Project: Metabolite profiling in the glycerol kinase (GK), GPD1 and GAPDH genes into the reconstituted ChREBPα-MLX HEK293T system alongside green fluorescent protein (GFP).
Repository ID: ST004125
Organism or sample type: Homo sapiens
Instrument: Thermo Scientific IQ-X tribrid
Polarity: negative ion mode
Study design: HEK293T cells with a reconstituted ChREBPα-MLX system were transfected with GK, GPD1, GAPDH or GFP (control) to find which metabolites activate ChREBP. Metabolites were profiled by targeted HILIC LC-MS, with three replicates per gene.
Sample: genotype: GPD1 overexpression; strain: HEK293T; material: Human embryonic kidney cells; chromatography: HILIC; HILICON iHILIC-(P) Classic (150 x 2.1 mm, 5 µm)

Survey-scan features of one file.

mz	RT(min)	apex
156.030	7.81	9.1e5
115.004	7.81	9.0e5
121.041	7.81	7.9e5
88.040	7.83	6.0e6
132.030	7.83	4.2e6
102.056	7.86	1.3e6
272.054	7.86	3.6e5
160.061	7.86	3.4e5
273.038	7.88	7.9e5
112.040	7.91	1.6e7
74.025	7.91	5.3e6
87.009	7.91	1.6e6
104.035	7.91	1.0e6
144.067	7.91	4.8e5
249.985	7.91	3.6e5
321.130	7.91	3.0e5
190.018	7.93	2.0e6
74.025	7.93	1.8e6
175.025	7.93	1.4e6
194.013	7.93	9.1e5
113.044	7.93	9.0e5
382.550	7.93	4.8e5
154.027	7.93	3.5e5
766.107	7.93	3.3e5
78.959	7.98	7.6e5
96.970	8.03	7.1e6
214.049	8.03	3.7e6
182.059	8.03	2.3e6
78.959	8.03	2.1e6
244.059	8.03	1.9e6
280.036	8.03	1.1e6
168.043	8.03	1.0e6
122.985	8.03	6.3e5
225.065	8.03	5.0e5
548.191	8.03	3.8e5
95.962	8.03	2.8e5
362.032	8.06	6.6e5
386.062	8.06	4.1e5
720.204	8.06	3.3e5
354.072	8.08	1.1e6
709.152	8.08	3.2e5
117.019	8.11	1.7e6
526.086	8.11	8.7e5
171.006	8.13	3.5e7
343.020	8.13	1.3e7
78.959	8.13	4.7e6
698.099	8.13	5.1e5
351.006	8.13	2.5e5
147.030	8.18	1.4e6
129.019	8.18	4.0e5
303.053	8.18	2.9e5
317.028	8.20	2.8e5
101.024	8.23	4.3e6
341.004	8.23	3.5e5
145.014	8.25	9.0e6
89.025	8.25	2.2e6
258.038	8.25	4.4e5
101.024	8.28	6.3e6
168.991	8.28	1.7e6
338.989	8.28	6.5e5
167.002	8.28	4.4e5
89.024	8.30	6.6e6
128.035	8.30	1.7e6
88.040	8.30	1.6e6
94.981	8.30	1.0e6
74.025	8.30	6.6e5
121.041	8.30	3.1e5
606.073	8.33	2.4e7
302.533	8.33	2.9e6
202.072	8.33	2.7e5
78.959	8.35	1.0e7
88.040	8.35	1.9e6
817.109	8.35	3.9e5
210.028	8.38	9.1e6
421.064	8.38	2.5e6
192.018	8.38	2.0e6
120.981	8.38	8.3e5
632.099	8.38	7.9e5
289.995	8.38	6.9e5
843.135	8.38	3.0e5
130.062	8.38	2.5e5
78.959	8.40	6.8e6
78.959	8.43	4.4e6
273.038	8.45	7.4e5
259.022	8.45	4.8e5
89.024	8.48	1.5e6
613.140	8.48	6.7e5
229.012	8.48	3.8e5
194.946	8.58	8.9e6
176.936	8.58	6.1e6
78.959	8.58	4.8e6
292.923	8.58	1.0e6
96.970	8.60	1.6e7
333.059	8.60	8.8e5
277.033	8.60	5.2e5
133.014	8.63	1.7e7
179.056	8.63	8.8e6
78.959	8.63	4.1e6
115.004	8.63	3.8e6
275.021	8.63	3.5e6
274.025	8.63	8.6e5
161.045	8.63	4.7e5
523.999	8.63	2.6e5
222.062	8.63	2.5e5
426.022	8.65	4.5e6
96.970	8.70	4.2e6
152.986	8.73	2.6e5
145.014	8.75	3.8e5
259.022	8.80	1.4e6
96.970	8.83	2.5e6
246.062	8.83	2.4e6
158.082	8.83	7.6e5
202.072	8.83	7.5e5
228.051	8.83	6.1e5
78.959	8.86	4.1e5
112.052	8.88	5.7e5
189.052	8.91	1.1e6
94.981	8.91	5.3e5
319.037	8.91	3.8e5
221.060	8.93	1.3e7
89.024	8.93	4.1e6
112.052	8.93	9.4e5
134.028	8.93	8.5e5
78.959	8.93	7.4e5
88.040	8.93	6.2e5
120.012	8.93	4.3e5
74.025	8.93	2.8e5
289.033	8.98	4.2e5
168.991	9.01	2.8e6
338.989	9.03	7.3e5
565.047	9.06	4.3e6
78.959	9.06	5.0e5
94.981	9.06	4.5e5
168.981	9.11	1.2e6
175.036	9.11	1.0e6
132.030	9.11	9.1e5
89.024	9.19	3.6e6
94.981	9.19	6.9e5
94.981	9.27	7.1e5
402.995	9.32	1.6e6
195.008	9.37	1.5e6
259.022	9.37	1.4e6
241.059	9.40	3.3e5
78.959	9.45	1.4e6
284.978	9.45	9.0e5
570.963	9.45	4.4e5
392.903	9.45	3.0e5
505.988	9.48	8.3e6
263.475	9.48	6.4e6
527.957	9.48	5.3e6
89.024	9.48	4.6e6
516.973	9.48	2.0e6
134.047	9.48	1.2e6
426.022	9.48	1.0e6
264.474	9.48	9.6e5
528.458	9.48	6.5e5
781.455	9.48	3.3e5
587.978	9.48	2.8e5
303.083	9.52	4.6e6
285.073	9.52	2.2e6
78.959	9.52	1.0e6
184.986	9.57	2.7e6
489.076	9.57	1.3e6
96.960	9.57	4.2e5
205.035	9.57	3.5e5
370.978	9.57	3.2e5
236.023	9.57	2.5e5
401.051	9.60	1.5e6
96.960	9.63	7.8e6
282.953	9.63	1.1e6
98.956	9.65	3.9e5
96.960	9.68	6.0e6
194.927	9.68	5.2e6
588.074	9.73	3.2e5
261.073	9.83	7.9e5
173.009	9.86	5.8e6
129.019	9.86	4.0e6
85.030	9.86	1.2e6
247.057	9.86	2.9e5
611.144	9.88	2.7e6
305.069	9.88	1.0e6
191.019	9.99	2.5e7
111.009	9.99	7.8e6
89.024	9.99	3.7e6
87.009	9.99	8.4e5
212.989	9.99	7.2e5
294.993	9.99	3.7e5
89.024	10.14	2.7e6
482.961	10.17	2.5e6
504.930	10.17	1.2e6
251.962	10.17	1.0e6
604.069	10.17	4.3e5
442.017	10.17	3.0e5
493.946	10.17	2.8e5
78.959	10.17	2.7e5
117.019	10.40	5.8e5
173.009	10.45	1.0e6
338.989	10.48	2.1e6
168.991	10.48	2.7e5
481.977	10.51	8.9e5
